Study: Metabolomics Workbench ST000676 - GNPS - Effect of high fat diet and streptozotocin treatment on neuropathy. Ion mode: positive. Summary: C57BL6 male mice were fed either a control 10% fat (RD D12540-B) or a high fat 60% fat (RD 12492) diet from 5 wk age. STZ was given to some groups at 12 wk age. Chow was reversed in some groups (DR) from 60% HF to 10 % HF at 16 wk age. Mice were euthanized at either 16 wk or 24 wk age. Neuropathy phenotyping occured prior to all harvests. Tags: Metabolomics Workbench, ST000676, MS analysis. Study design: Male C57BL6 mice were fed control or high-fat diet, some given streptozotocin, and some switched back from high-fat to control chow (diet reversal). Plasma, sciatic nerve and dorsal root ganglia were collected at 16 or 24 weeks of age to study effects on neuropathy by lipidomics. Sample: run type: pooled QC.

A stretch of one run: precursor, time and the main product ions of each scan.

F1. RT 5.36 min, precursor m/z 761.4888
strong (>30%): 761.490 688.393 632.334 219.175
medium (5-30%): 744.495 744.456 703.558 620.473 550.490 549.488 184.074
weak (<5%): 723.569 703.596 576.270 179.109 163.112

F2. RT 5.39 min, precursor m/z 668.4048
strong (>30%): 651.381 595.316
medium (5-30%): 668.406 539.252 253.123 215.145 159.081
weak (<5%): 231.079

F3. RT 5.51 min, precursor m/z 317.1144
strong (>30%): 317.116
medium (5-30%): 257.978 256.963
weak (<5%): 282.215 128.951 88.111 59.064

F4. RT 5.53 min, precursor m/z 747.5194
strong (>30%): 747.516 689.560 469.365 301.141
medium (5-30%): 184.072

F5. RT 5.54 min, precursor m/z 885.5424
strong (>30%): 827.541 803.548 625.521
medium (5-30%): 827.595 826.537 825.489 809.586 768.477 339.288
weak (<5%): 868.551 711.558 644.470

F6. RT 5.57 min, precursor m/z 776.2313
strong (>30%): 776.234 371.102 355.071
medium (5-30%): 741.191 717.444 593.452 519.140 503.107 445.121 429.090 341.017 297.083 281.051 223.063
weak (<5%): 730.540 415.038 389.113 267.000

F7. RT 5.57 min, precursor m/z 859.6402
strong (>30%): 413.267
medium (5-30%): 777.535 469.362

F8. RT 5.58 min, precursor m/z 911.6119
strong (>30%): 911.614
medium (5-30%): 867.530 826.535
weak (<5%): 853.571 767.463 643.475 516.309

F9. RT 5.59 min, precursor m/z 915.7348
strong (>30%): 469.363
medium (5-30%): 915.739 898.540 785.591 638.530 638.501
weak (<5%): 828.560

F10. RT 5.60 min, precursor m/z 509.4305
strong (>30%): 509.430 59.062
medium (5-30%): 451.377 409.327 119.030
weak (<5%): 451.399 391.325 335.256 321.237 301.146 279.196 265.178 173.124 165.085

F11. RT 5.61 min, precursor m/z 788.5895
strong (>30%): 788.588 730.539
medium (5-30%): 184.073

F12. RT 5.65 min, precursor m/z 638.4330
strong (>30%): 638.433 621.310
medium (5-30%): 565.250 509.185 453.123 88.113

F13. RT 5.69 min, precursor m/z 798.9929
strong (>30%): 391.284 184.072
medium (5-30%): 779.544 697.294 185.070 167.027 149.027 149.017

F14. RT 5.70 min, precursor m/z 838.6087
strong (>30%): 780.553
medium (5-30%): 838.606 184.073

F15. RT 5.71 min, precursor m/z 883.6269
strong (>30%): 883.632
medium (5-30%): 782.560
weak (<5%): 866.549 825.582 823.506 783.556 781.566 781.534 778.535 756.557 693.516 665.347 665.313 664.334 447.159 446.164 219.172 184.072 100.111

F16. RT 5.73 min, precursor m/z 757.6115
strong (>30%): 185.076 184.073
medium (5-30%): 755.145 125.000

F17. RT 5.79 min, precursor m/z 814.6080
strong (>30%): 756.556
medium (5-30%): 184.073
weak (<5%): 755.464

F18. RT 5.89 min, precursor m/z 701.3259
strong (>30%): 684.481 184.074
medium (5-30%): 550.414 549.417 390.274 124.996

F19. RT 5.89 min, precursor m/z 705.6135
strong (>30%): 185.076 184.073
medium (5-30%): 687.572 186.078
weak (<5%): 703.331

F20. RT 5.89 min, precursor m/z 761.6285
strong (>30%): 703.579
medium (5-30%): 184.073

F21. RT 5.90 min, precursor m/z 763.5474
strong (>30%): 763.538 705.585 703.581 622.493
medium (5-30%): 704.580 552.507 184.072
weak (<5%): 733.553 725.575 725.549 705.548 704.530 621.493 616.183 578.527 551.503 542.487 502.350 313.276 185.074

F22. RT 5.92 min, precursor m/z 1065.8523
strong (>30%): 1065.855 805.566 804.535 725.575 725.545 703.574 666.492 645.478
medium (5-30%): 1062.546 1031.582 807.583 805.600 783.570 783.542 782.591 782.557 778.564 769.515 726.575 703.617 703.551 645.447

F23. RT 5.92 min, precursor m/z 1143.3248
strong (>30%): 1143.328 725.560
medium (5-30%): 805.572 805.538 804.559 782.577 779.533 778.557 778.525 726.582 726.553 703.570 666.483 542.492
weak (<5%): 828.580 806.567 782.550 778.492 719.470 704.570

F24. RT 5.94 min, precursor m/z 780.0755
strong (>30%): 184.074
medium (5-30%): 778.533 759.567 758.560 757.552 756.566 720.475 597.481 596.488 596.460 595.470
weak (<5%): 760.568 721.481

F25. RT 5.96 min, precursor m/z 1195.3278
strong (>30%): 1195.331 804.553
medium (5-30%): 829.556 828.557 806.569 805.555 779.542 778.542
weak (<5%): 830.592 830.563 818.582 803.528 782.570 780.527 756.547 745.501 719.466 703.581

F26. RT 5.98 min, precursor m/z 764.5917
strong (>30%): 706.538 623.503 184.073

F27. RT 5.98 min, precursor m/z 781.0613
strong (>30%): 779.545 778.536 757.559 756.559 184.072
medium (5-30%): 781.056 721.470 720.472 597.474 595.476 185.075

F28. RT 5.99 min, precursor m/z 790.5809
strong (>30%): 790.571
medium (5-30%): 732.553 369.352 184.073
weak (<5%): 757.568 756.560 731.466 649.509 648.509 607.473 579.525 404.391

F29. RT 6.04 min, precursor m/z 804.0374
strong (>30%): 745.479 621.485
medium (5-30%): 804.045 779.542 778.538 599.503 184.073 146.981

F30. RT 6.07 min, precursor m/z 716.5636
strong (>30%): 716.561 698.561
medium (5-30%): 536.507 518.491 264.269 184.072
weak (<5%): 554.526 520.525 506.490 282.268

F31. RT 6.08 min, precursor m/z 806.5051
strong (>30%): 804.000 184.072
medium (5-30%): 550.330 496.341 185.167 185.064 184.856 124.999 86.097
weak (<5%): 623.504 478.330 184.969

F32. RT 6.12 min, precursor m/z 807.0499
strong (>30%): 184.072
medium (5-30%): 804.000 185.072 184.856 124.999 86.097
weak (<5%): 496.340

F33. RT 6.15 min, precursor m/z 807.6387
strong (>30%): 185.075 184.073
medium (5-30%): 805.001 184.963 184.857 125.000
weak (<5%): 497.344 496.340 86.097

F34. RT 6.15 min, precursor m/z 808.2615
strong (>30%): 185.076 184.073
medium (5-30%): 806.000 186.078 125.000

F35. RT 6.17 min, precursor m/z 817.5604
strong (>30%): 806.571 759.572
medium (5-30%): 807.576 769.481 645.485 184.073

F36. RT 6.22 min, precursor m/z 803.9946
strong (>30%): 758.571 745.480 621.485 184.073
medium (5-30%): 784.573 783.571 782.571 759.565
weak (<5%): 599.496

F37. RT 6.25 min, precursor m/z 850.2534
strong (>30%): 850.251 355.073
medium (5-30%): 815.221 577.125 503.117 445.119 429.090 371.101 341.020 281.051
weak (<5%): 815.184 389.124 341.008 324.994 297.081 266.996 223.063 207.032

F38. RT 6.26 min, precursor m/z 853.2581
strong (>30%): 853.254
medium (5-30%): 818.221 506.114 448.112 447.108 446.117 432.091 429.103 374.098 373.090 371.101 358.062 357.071 356.073 356.062 355.074 344.023 342.028 281.054
weak (<5%): 372.119 372.094 343.021

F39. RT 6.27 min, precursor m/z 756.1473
strong (>30%): 184.073
medium (5-30%): 615.532 185.083 124.997

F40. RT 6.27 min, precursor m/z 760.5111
strong (>30%): 186.077 185.075 184.072
medium (5-30%): 758.152 125.000

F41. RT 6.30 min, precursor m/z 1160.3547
strong (>30%): 1160.344 804.555 780.549 758.568
medium (5-30%): 782.574 781.558 721.481 184.071

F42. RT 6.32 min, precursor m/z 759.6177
strong (>30%): 185.076 184.073
medium (5-30%): 757.154 497.344 184.962 125.000
weak (<5%): 86.098

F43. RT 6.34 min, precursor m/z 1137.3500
strong (>30%): 758.565
medium (5-30%): 808.594 784.589 759.578 184.074

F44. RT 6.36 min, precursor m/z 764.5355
strong (>30%): 764.537 623.505 579.536

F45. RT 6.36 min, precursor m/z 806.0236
strong (>30%): 786.591 785.589 784.587 184.073
medium (5-30%): 747.497 623.500 185.075

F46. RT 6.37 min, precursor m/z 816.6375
strong (>30%): 758.571
medium (5-30%): 808.587 184.073

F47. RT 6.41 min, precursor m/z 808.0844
strong (>30%): 184.073
medium (5-30%): 806.568 806.008 785.587 784.588 748.494
weak (<5%): 808.081 624.505

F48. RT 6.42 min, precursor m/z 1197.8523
strong (>30%): 1197.850 806.566
medium (5-30%): 830.553 807.559 804.563 791.565 785.610 784.592 780.572 747.505 623.492
weak (<5%): 808.569 807.595 805.548 792.578 785.586 784.565 780.554

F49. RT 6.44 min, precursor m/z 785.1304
strong (>30%): 184.073
medium (5-30%): 185.076 125.000

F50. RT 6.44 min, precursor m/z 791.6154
strong (>30%): 650.525 184.073
medium (5-30%): 649.527 185.076
weak (<5%): 789.038

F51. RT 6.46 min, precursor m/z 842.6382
strong (>30%): 784.587
medium (5-30%): 842.635 184.073

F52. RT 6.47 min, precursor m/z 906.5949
strong (>30%): 629.552
medium (5-30%): 889.587
weak (<5%): 784.592

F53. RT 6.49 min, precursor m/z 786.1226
strong (>30%): 184.073
medium (5-30%): 185.076
weak (<5%): 125.000

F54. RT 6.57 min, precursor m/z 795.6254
strong (>30%): 579.536
medium (5-30%): 778.560 736.501 612.505
weak (<5%): 184.073

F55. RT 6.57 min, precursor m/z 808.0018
strong (>30%): 184.074

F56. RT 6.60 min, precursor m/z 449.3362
strong (>30%): 59.063

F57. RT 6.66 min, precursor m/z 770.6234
strong (>30%): 762.591 761.588 760.583 184.073
medium (5-30%): 763.595 186.077 185.075

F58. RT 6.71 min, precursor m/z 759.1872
strong (>30%): 184.073
medium (5-30%): 185.076

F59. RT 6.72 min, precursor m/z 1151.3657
strong (>30%): 782.570 760.585
medium (5-30%): 1151.367 783.575 761.594 723.497 184.072

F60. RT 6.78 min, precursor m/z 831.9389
strong (>30%): 811.604 810.600 184.072
medium (5-30%): 812.610 786.600 773.509 649.518

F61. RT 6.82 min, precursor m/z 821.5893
strong (>30%): 810.604
medium (5-30%): 811.604 773.509 649.518 184.073
weak (<5%): 813.617

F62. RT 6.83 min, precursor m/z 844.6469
strong (>30%): 786.603
medium (5-30%): 844.648 184.073

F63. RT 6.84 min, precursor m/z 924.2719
strong (>30%): 924.269
medium (5-30%): 864.512 519.148 445.128 429.100 429.082 371.098 355.069 341.020 297.089 281.051
weak (<5%): 889.249 889.226 837.626 810.602 810.572 786.583 651.151 519.134 341.004 297.019 184.069
